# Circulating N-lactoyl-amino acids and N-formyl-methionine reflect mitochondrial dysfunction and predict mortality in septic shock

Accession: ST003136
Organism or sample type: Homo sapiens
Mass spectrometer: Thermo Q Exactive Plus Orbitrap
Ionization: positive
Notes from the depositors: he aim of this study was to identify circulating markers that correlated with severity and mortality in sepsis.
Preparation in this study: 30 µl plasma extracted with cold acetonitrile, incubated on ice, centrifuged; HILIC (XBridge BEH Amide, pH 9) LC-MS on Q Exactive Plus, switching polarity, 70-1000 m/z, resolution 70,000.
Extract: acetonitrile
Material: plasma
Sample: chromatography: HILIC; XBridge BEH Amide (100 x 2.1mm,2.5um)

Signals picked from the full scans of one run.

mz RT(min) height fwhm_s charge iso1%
175.090 4.00 2.0e6 15 1 7
476.337 4.02 3.9e6 7 1 28
244.154 4.02 2.4e6 6 1 13
205.097 4.06 6.2e7 6 1 12
188.071 4.06 4.0e7 6 1 12
86.096 4.06 1.4e7 7 - -
259.050 4.08 7.8e7 6 1 8
175.071 4.08 4.0e7 7 1 7
227.079 4.08 7.0e6 6 1 12
103.054 4.08 6.3e6 4 1 12
243.053 4.08 4.5e6 7 1 15
560.306 4.08 2.3e6 6 1 37
281.031 4.10 2.7e6 6 - -
166.086 4.12 3.0e8 7 1 10
120.081 4.12 1.3e8 7 1 9
103.054 4.12 1.0e7 5 1 7
118.065 4.12 3.0e6 6 1 10
149.060 4.12 2.6e6 7 1 10
131.049 4.12 2.4e6 6 1 12
107.049 4.12 1.8e6 7 1 8
188.092 4.14 4.4e7 5 1 9
235.173 4.14 4.4e7 6 1 12
210.074 4.14 2.3e7 6 1 9
209.092 4.14 2.0e7 7 1 10
353.171 4.14 8.4e6 5 1 18
303.095 4.14 7.7e6 6 1 13
142.086 4.14 7.5e6 6 1 8
281.113 4.14 7.0e6 6 1 13
231.074 4.14 6.3e6 7 1 12
192.065 4.14 4.0e6 7 1 12
114.091 4.14 2.8e6 6 1 8
226.048 4.14 2.7e6 6 1 6
192.105 4.14 2.1e6 6 1 9
319.069 4.14 1.8e6 6 1 14
94.065 4.14 1.7e6 7 1 5
296.149 4.16 2.5e6 6 - -
232.154 4.18 2.6e7 8 1 11
256.118 4.18 3.0e6 6 1 14
246.108 4.20 1.1e7 6 1 10
322.137 4.22 3.2e6 6 1 14
402.233 4.22 2.2e6 5 1 18
132.102 4.24 2.4e8 7 1 0
86.096 4.24 7.4e7 7 1 0
300.155 4.24 1.8e7 5 1 13
358.208 4.24 4.6e6 6 1 18
118.086 4.24 2.6e6 13 - -
126.091 4.24 2.1e6 6 1 8
133.105 4.26 1.6e7 7 1 3
87.100 4.26 4.2e6 7 - -
190.107 4.26 2.9e6 5 - -
257.074 4.28 4.2e6 6 1 9
314.181 4.28 3.7e6 5 1 11
267.059 4.30 1.4e7 7 1 9
353.220 4.30 3.8e6 6 2 43
115.087 4.30 3.1e6 6 1 5
245.077 4.32 2.1e6 6 1 10
202.119 4.34 5.4e7 11 1 8
481.132 4.34 2.0e7 5 1 20
241.070 4.34 1.7e7 6 2 21
142.086 4.34 8.4e6 6 1 7
503.114 4.34 6.4e6 7 1 23
253.128 4.34 5.0e6 5 1 10
270.155 4.34 4.8e6 5 1 12
275.110 4.34 1.8e6 5 - -
133.061 4.35 1.0e7 7 1 4
276.181 4.35 3.3e6 6 1 14
191.114 4.35 2.0e6 7 1 7
246.109 4.37 2.4e7 6 1 9
220.118 4.37 9.0e6 6 1 10
242.100 4.37 7.4e6 5 1 9
209.102 4.37 4.5e6 6 1 9
231.084 4.37 2.6e6 5 - -
159.149 4.39 3.1e6 10 1 8
268.090 4.39 2.5e6 7 1 10
100.076 4.41 7.5e6 6 1 5
160.097 4.41 3.3e6 5 1 7
132.102 4.43 1.3e8 6 1 0
86.097 4.43 6.4e7 6 1 0
133.105 4.43 8.6e6 6 1 3
84.081 4.43 5.8e6 4 1 5
87.100 4.43 4.0e6 6 1 2
130.086 4.45 4.1e7 6 1 6
104.107 4.47 6.1e6 5 - -
244.079 4.49 1.3e7 10 1 8
185.042 4.49 3.8e6 5 - -
204.087 4.49 2.9e6 7 1 8
260.053 4.49 1.7e6 10 1 10
146.081 4.51 1.8e7 6 1 7
186.076 4.51 2.6e6 8 1 8
262.038 4.51 2.4e6 9 1 9
187.058 4.51 1.9e6 6 - -
139.050 4.51 1.7e6 6 - -
86.060 4.53 3.2e7 5 1 5
168.063 4.53 1.5e7 5 1 7
225.085 4.53 1.4e7 6 1 9
114.055 4.53 2.9e6 7 1 4
241.059 4.53 2.0e6 6 - -
150.058 4.55 3.4e7 6 1 5
218.139 4.55 3.4e7 6 1 11
221.158 4.55 2.8e7 6 1 10
133.032 4.55 8.8e6 6 1 5
246.095 4.55 2.5e6 4 - -
104.107 4.57 1.5e8 14 - -
503.114 4.59 5.3e6 12 1 20
374.035 4.59 2.4e6 6 1 11
481.132 4.61 1.1e8 6 1 22
241.070 4.61 1.1e8 7 2 20
242.068 4.61 8.7e6 7 2 17
396.043 4.61 1.8e6 6 1 19
864.283 4.63 1.8e6 6 1 44
118.086 4.65 4.8e8 7 1 0
384.159 4.65 1.2e8 6 1 19
235.165 4.65 8.1e7 5 1 11
119.090 4.65 2.7e7 7 1 7
501.238 4.65 1.7e7 5 1 25
221.186 4.65 1.4e7 6 1 10
257.147 4.65 9.0e6 5 1 11
140.068 4.67 7.5e6 5 1 6
340.169 4.67 1.7e6 6 1 17
281.199 4.67 1.7e6 7 2 29
406.141 4.69 9.9e6 11 1 19
176.139 4.71 8.6e6 8 1 7
86.097 4.71 2.2e6 6 - -
144.102 4.73 9.1e7 6 1 8
98.097 4.73 4.1e6 6 1 6
411.050 4.75 1.7e6 7 1 11
375.140 4.75 1.7e6 6 1 15
105.110 4.77 8.9e6 11 1 3
380.095 4.77 3.8e6 6 1 13
539.187 4.77 2.3e6 5 1 24
299.067 4.77 1.9e6 7 1 10
277.085 4.77 1.7e6 7 1 12
182.081 4.79 8.7e7 6 1 10
165.055 4.79 1.6e7 6 1 9
136.076 4.79 1.4e7 6 1 9
123.044 4.79 4.8e6 6 1 7
119.049 4.79 2.4e6 7 1 8
147.044 4.79 2.1e6 6 1 8
246.108 4.81 7.6e6 6 1 9
72.081 4.81 3.8e6 5 - -
241.079 4.81 3.1e6 5 1 8
152.071 4.81 2.5e6 4 - -
180.049 4.81 2.1e6 6 - -
509.177 4.83 6.2e6 6 1 24
174.087 4.83 4.0e6 5 - -
171.076 4.83 1.9e6 9 1 11
72.081 4.85 3.4e7 2 1 6
350.085 4.85 1.9e7 6 1 15
345.129 4.85 8.6e6 6 1 16
366.058 4.85 7.6e6 6 1 14
152.071 4.85 6.0e6 5 1 9
386.155 4.85 5.7e6 5 1 13
328.103 4.85 3.2e6 6 1 17
158.067 4.85 2.7e6 7 - -
119.016 4.85 1.9e6 7 1 4
445.182 4.87 1.7e7 6 1 20
148.097 4.87 1.2e7 5 1 6
475.192 4.87 3.5e6 5 1 24
130.086 4.87 2.7e6 7 - -
212.103 4.89 7.4e6 5 1 10
243.101 4.89 2.4e6 5 1 7
126.022 4.91 6.5e7 6 1 2
259.086 4.91 1.1e7 8 1 9
262.165 4.91 5.2e6 5 1 13
145.134 4.91 3.8e6 6 1 7
114.055 4.91 2.1e6 6 - -
86.096 4.93 4.8e6 6 1 6
154.047 4.95 2.6e6 5 - -
148.004 4.95 2.3e6 12 - -
170.042 4.95 1.7e6 7 1 7
204.123 4.96 7.0e8 6 1 10
207.142 4.96 8.1e7 6 1 10
226.105 4.96 5.9e6 6 1 11
205.121 4.96 2.0e6 6 - -
104.071 4.98 1.5e7 6 1 4
407.239 4.98 8.3e6 4 - -
85.028 4.98 6.1e6 7 1 4
432.270 4.98 2.3e6 5 - -
229.155 5.00 5.5e7 5 1 12
141.066 5.00 8.6e6 4 1 8
184.058 5.00 4.5e6 5 - -
174.113 5.00 3.7e6 12 1 9
130.086 5.02 2.1e7 8 1 5
70.065 5.02 8.4e6 3 1 12
137.071 5.02 6.8e6 8 1 6
204.030 5.02 3.4e6 6 - -
138.053 5.02 2.8e6 5 - -
219.027 5.02 2.1e6 17 - -
180.049 5.02 2.1e6 8 - -
227.064 5.04 3.8e6 5 - -
284.149 5.04 3.2e6 6 1 16
211.069 5.04 3.0e6 5 - -
116.071 5.06 5.6e8 7 1 0
117.074 5.06 3.2e7 7 1 3
70.065 5.06 1.4e7 6 1 8
199.069 5.06 9.4e6 6 1 6
148.004 5.06 4.5e6 7 - -
389.136 5.06 1.8e6 13 - -
203.053 5.08 1.2e8 14 1 6
209.073 5.08 5.1e7 14 - -
